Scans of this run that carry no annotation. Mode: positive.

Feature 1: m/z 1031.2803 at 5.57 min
120.0810 15; 159.0888 16; 185.1633 18; 199.1082 19; 213.1592 26; 221.1103 15; 300.1509 14; 318.1643 100; 319.1664 21; 465.2300 18

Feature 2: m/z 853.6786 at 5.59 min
110.0711 33; 120.0803 70; 129.1025 45; 171.1115 34; 186.1221 27; 199.1082 26; 216.0968 58; 221.1100 40; 315.1635 25; 318.1632 100

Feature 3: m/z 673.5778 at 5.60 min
110.0698 44; 120.0805 93; 129.1034 91; 136.0770 43; 181.1065 35; 209.1025 100; 235.1138 37; 282.1401 48; 355.6892 41; 529.2972 34

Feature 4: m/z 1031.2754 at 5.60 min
120.0808 28; 171.1129 32; 185.1609 31; 199.1060 35; 209.1047 18; 213.1579 39; 221.1110 33; 299.1745 22; 318.1642 100; 465.2340 54

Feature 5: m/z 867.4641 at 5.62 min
110.0714 42; 129.1008 28; 136.0735 34; 147.0741 54; 159.0911 39; 186.1249 34; 243.1109 27; 248.1224 100; 256.1427 32; 531.2559 37

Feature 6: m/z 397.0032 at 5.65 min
115.9590 23; 133.9664 9; 168.0621 16; 169.0628 17; 204.0319 100; 206.0270 19; 220.0266 48; 222.0205 16; 267.9930 20; 373.9603 10

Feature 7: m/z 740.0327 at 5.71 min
110.0714 60; 120.0794 92; 129.0641 47; 129.1044 46; 136.0759 100; 154.0451 29; 186.1205 31; 258.1073 43; 429.2454 33; 622.0430 34

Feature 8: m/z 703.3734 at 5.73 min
110.0728 26; 120.0795 61; 129.1016 100; 136.0764 32; 159.0904 34; 185.0888 26; 199.1076 32; 249.1214 52; 266.1626 26; 360.1561 26

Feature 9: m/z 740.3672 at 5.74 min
110.0718 31; 120.0799 100; 129.1010 27; 159.0907 83; 160.0938 29; 171.1114 45; 199.1071 51; 221.1121 35; 282.1463 24; 318.1656 79

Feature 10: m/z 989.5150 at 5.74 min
120.0809 16; 129.1019 16; 171.1115 17; 199.1076 27; 221.1105 21; 282.1436 18; 300.1539 22; 318.1655 100; 319.1670 17; 465.2347 18

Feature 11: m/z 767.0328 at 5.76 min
110.0705 24; 120.0806 39; 181.1069 32; 192.0775 32; 199.1066 73; 209.1026 100; 221.1112 31; 280.1395 26; 300.1549 22; 318.1654 84

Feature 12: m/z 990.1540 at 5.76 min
120.0800 21; 129.1010 19; 159.0900 30; 171.1118 13; 186.1225 12; 199.1070 37; 221.1118 15; 282.1425 17; 318.1647 100; 465.2316 19

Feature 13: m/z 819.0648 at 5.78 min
110.0714 21; 120.0804 23; 171.1126 22; 199.1070 36; 221.1125 18; 318.1651 100; 319.1674 18; 337.1966 21; 365.1920 22; 436.2291 18

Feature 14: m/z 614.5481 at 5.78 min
110.0709 39; 120.0803 100; 136.0766 48; 171.1137 24; 199.1061 42; 209.1017 32; 318.1661 25; 337.1961 25; 365.1908 48; 493.2507 23

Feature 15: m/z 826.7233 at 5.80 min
110.0700 78; 120.0804 94; 171.1120 37; 199.1068 100; 209.1037 57; 213.1564 45; 282.1348 40; 300.1592 39; 318.1653 66; 337.1953 54

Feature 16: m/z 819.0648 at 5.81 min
110.0713 30; 120.0806 30; 171.1119 28; 199.1069 49; 221.1121 21; 282.1436 18; 318.1652 100; 337.1966 21; 365.1924 25; 436.2275 19

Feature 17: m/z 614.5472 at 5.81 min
110.0719 34; 120.0805 100; 136.0770 31; 199.1097 25; 221.1098 24; 266.1204 27; 282.1470 27; 318.1665 36; 365.1874 31; 408.2310 27

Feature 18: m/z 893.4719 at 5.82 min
110.0707 30; 120.0810 27; 136.0749 21; 199.1793 33; 213.1577 32; 227.1734 100; 326.2443 85; 327.2469 26; 362.2087 23; 588.3734 20

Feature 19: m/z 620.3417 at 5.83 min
331.9532 11; 393.9693 25; 413.9756 17; 415.9700 14; 455.9865 23; 475.9932 18; 477.9873 35; 540.0044 100; 541.0038 11; 558.0153 36

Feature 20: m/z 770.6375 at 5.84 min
110.0715 26; 115.0855 24; 120.0803 100; 129.1012 63; 136.0753 26; 159.0904 50; 171.1122 37; 209.1025 25; 300.1552 25; 386.1761 28

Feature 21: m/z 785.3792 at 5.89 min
110.0716 41; 120.0801 44; 129.1017 18; 209.1011 17; 212.1020 12; 217.1181 100; 226.1284 12; 266.1247 21; 337.1915 17; 365.1937 14

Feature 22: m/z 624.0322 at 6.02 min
477.9874 4; 540.0052 11; 558.0154 4; 622.0291 100

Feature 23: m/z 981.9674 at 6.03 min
120.0803 21; 129.1017 12; 171.1123 13; 199.1069 19; 217.0979 15; 245.1298 11; 265.1170 13; 318.1660 100; 319.1681 15; 330.1808 12

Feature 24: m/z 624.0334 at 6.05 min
477.9885 5; 540.0050 12; 558.0142 4; 622.0289 100

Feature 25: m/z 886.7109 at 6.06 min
129.1009 33; 136.0759 34; 199.1786 52; 213.0842 29; 213.1604 24; 226.1549 23; 227.1746 100; 326.2416 46; 355.1954 20; 642.3922 27

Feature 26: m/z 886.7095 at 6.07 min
136.0768 29; 199.1426 24; 199.1796 90; 213.1576 18; 226.1527 31; 227.1739 100; 228.1780 27; 326.2411 75; 425.3107 19; 578.3075 21

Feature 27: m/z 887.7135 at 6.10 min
136.0758 24; 199.1435 19; 199.1799 88; 226.1538 27; 227.1748 100; 228.1772 25; 284.1321 17; 326.2430 52; 425.3130 16; 471.3240 18

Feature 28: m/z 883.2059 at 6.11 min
129.1009 25; 136.0759 47; 183.1523 20; 199.1798 73; 213.0867 21; 226.1536 24; 227.1739 100; 326.2445 49; 471.3250 31; 578.3092 33

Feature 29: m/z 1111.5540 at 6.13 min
199.1785 53; 212.0991 27; 227.1751 54; 244.1648 23; 326.2429 100; 426.3132 22; 489.3020 25; 560.3799 26; 881.4390 22; 1108.5073 26

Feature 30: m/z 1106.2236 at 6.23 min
199.1813 26; 227.1752 100; 244.1641 27; 326.2419 79; 397.3147 26; 425.3120 42; 489.3036 24; 546.2710 26; 588.3734 25; 928.4513 25

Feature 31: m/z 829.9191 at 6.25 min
120.0793 40; 136.0756 44; 199.1799 69; 213.0858 53; 227.1754 100; 244.1644 33; 284.1268 28; 326.2419 68; 464.7278 51; 546.2666 28

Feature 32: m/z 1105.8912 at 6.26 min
199.1798 46; 227.1751 100; 244.1645 34; 326.2429 81; 327.2462 18; 425.3106 34; 489.3049 17; 546.2679 17; 588.3699 27; 928.4526 26

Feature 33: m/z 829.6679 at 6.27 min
136.0753 30; 199.1789 77; 213.0876 31; 227.1746 100; 244.1639 28; 284.1271 28; 326.2426 83; 464.7326 40; 465.2281 39; 546.2685 28

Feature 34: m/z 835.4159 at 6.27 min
129.1007 52; 136.0746 72; 171.1486 35; 199.1797 97; 227.1745 100; 228.1796 42; 244.1628 49; 256.1371 41; 326.2404 54; 356.1393 43

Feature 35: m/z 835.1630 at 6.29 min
110.0712 41; 120.0798 50; 129.1038 100; 136.0763 68; 159.0916 42; 199.1782 49; 213.0863 36; 227.1748 47; 244.1640 39; 256.1423 33

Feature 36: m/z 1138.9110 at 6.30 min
136.0758 35; 199.1803 34; 226.1531 42; 227.1744 100; 326.2413 91; 343.2314 31; 425.3120 34; 475.2934 38; 489.3091 45; 1027.5205 34

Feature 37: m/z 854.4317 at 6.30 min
120.0803 89; 129.1025 90; 136.0758 51; 185.0969 44; 199.1806 100; 213.0825 41; 226.1546 70; 227.1762 80; 326.2424 67; 343.2353 64

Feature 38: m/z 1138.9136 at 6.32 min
199.1422 26; 199.1794 39; 226.1550 31; 227.1745 75; 326.2438 100; 327.2450 26; 343.2330 41; 425.3113 34; 645.3384 23; 1027.5166 33

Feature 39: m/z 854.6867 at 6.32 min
120.0812 46; 129.1008 52; 136.0758 49; 199.1785 85; 226.1526 60; 227.1749 100; 284.1254 37; 326.2417 58; 343.2314 42; 514.2649 68

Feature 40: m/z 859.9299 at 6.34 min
110.0704 89; 120.0800 80; 129.1023 73; 130.0628 33; 136.0750 69; 199.1782 100; 226.1533 34; 227.1753 88; 284.1318 32; 326.2438 48

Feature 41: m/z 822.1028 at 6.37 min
110.0711 31; 120.0812 30; 129.1022 69; 136.0755 100; 166.0611 60; 220.1067 30; 237.1331 67; 350.2193 38; 451.2705 51; 599.2820 30

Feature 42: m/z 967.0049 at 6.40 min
136.0754 40; 199.1809 59; 227.1734 100; 228.1747 23; 326.2425 93; 327.2432 25; 425.3109 30; 475.2867 20; 489.3052 21; 588.3689 22

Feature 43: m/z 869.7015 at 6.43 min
110.0713 50; 129.1022 37; 136.0755 100; 141.0997 45; 213.0894 44; 220.1086 35; 226.1552 41; 237.1328 90; 284.1248 42; 383.1918 35

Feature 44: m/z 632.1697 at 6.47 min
115.0853 12; 129.1023 27; 184.1193 10; 201.1217 11; 213.1600 16; 237.1379 21; 257.1260 10; 573.1598 39; 574.1610 16; 632.1695 100

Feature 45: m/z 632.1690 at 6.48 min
129.1008 22; 166.0576 13; 184.0842 14; 303.1453 15; 336.0618 12; 446.1887 13; 560.5690 12; 573.1542 29; 574.1569 26; 632.1688 100

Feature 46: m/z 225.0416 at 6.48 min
151.0266 12; 178.9612 17; 191.0001 58; 191.9991 14; 207.0302 27; 208.0275 24; 209.0121 36; 210.0115 27; 211.0086 13; 225.0422 100

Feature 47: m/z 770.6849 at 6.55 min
110.0703 89; 120.0804 61; 129.1010 79; 132.0806 35; 136.0736 100; 159.0920 65; 171.1109 27; 183.1487 28; 237.1275 26; 270.1839 29

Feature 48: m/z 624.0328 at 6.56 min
393.9689 4; 475.9915 4; 477.9891 5; 540.0054 14; 558.0144 5; 622.0292 100

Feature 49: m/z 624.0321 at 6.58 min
393.9695 3; 477.9888 6; 540.0057 11; 558.0156 4; 622.0294 100

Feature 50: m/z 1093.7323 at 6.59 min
129.1020 69; 159.0892 72; 166.0602 43; 226.1524 39; 237.1339 100; 343.2343 46; 350.2152 41; 451.2614 34; 514.2637 56; 1027.5206 43

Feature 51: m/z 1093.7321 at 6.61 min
129.1028 47; 159.0914 64; 166.0610 37; 220.1077 37; 226.1547 42; 237.1338 100; 343.2314 48; 350.2191 43; 514.2667 47; 1028.5275 36

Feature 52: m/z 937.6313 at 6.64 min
110.0721 41; 120.0817 82; 129.1022 73; 136.0761 67; 166.0608 50; 226.1539 48; 237.1338 100; 350.2168 41; 451.2672 47; 514.2590 47

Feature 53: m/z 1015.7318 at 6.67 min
110.0701 63; 120.0809 43; 129.1015 67; 136.0744 66; 159.0907 38; 166.0602 36; 213.0856 34; 215.1353 30; 237.1328 100; 350.2173 51

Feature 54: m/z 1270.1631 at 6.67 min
110.0715 84; 120.0801 79; 129.1026 100; 136.0754 80; 203.1003 41; 237.1325 48; 284.1229 91; 654.8201 40; 656.5875 52; 713.4000 42

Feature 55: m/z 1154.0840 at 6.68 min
120.0797 73; 129.1019 100; 136.0742 99; 183.1491 33; 201.1255 35; 214.1176 35; 217.0763 34; 230.1437 30; 545.6227 35; 713.1257 33

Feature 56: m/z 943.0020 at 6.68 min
110.0705 40; 120.0803 91; 129.1019 100; 136.0751 57; 166.0585 37; 201.1219 28; 213.0863 30; 237.1334 61; 716.4481 31; 824.0054 28

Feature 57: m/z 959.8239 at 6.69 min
110.0705 49; 120.0812 52; 129.1025 100; 130.0646 28; 136.0763 78; 156.0761 26; 159.0905 50; 171.1106 29; 240.1316 28; 500.2283 27

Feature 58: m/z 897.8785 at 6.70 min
110.0707 36; 120.0799 57; 129.1016 100; 130.0633 31; 136.0758 46; 159.0906 51; 183.1483 18; 185.0926 21; 201.1227 18; 812.7642 21

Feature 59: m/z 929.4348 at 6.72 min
110.0713 84; 120.0803 44; 129.1022 100; 130.0650 32; 136.0756 56; 159.0914 65; 183.1466 39; 185.0912 28; 237.1309 26; 812.7656 33

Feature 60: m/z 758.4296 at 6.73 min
110.0712 100; 120.0812 66; 129.1024 73; 136.0760 76; 156.0755 24; 159.0907 34; 166.0606 21; 209.1033 21; 237.1329 26; 284.1265 23

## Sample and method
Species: Homo sapiens
Acquired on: maXis
Preparation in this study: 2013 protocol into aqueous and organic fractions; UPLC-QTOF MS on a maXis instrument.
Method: aqueous extract, maXis
Material: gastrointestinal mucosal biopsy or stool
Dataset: Human dataset
Accession: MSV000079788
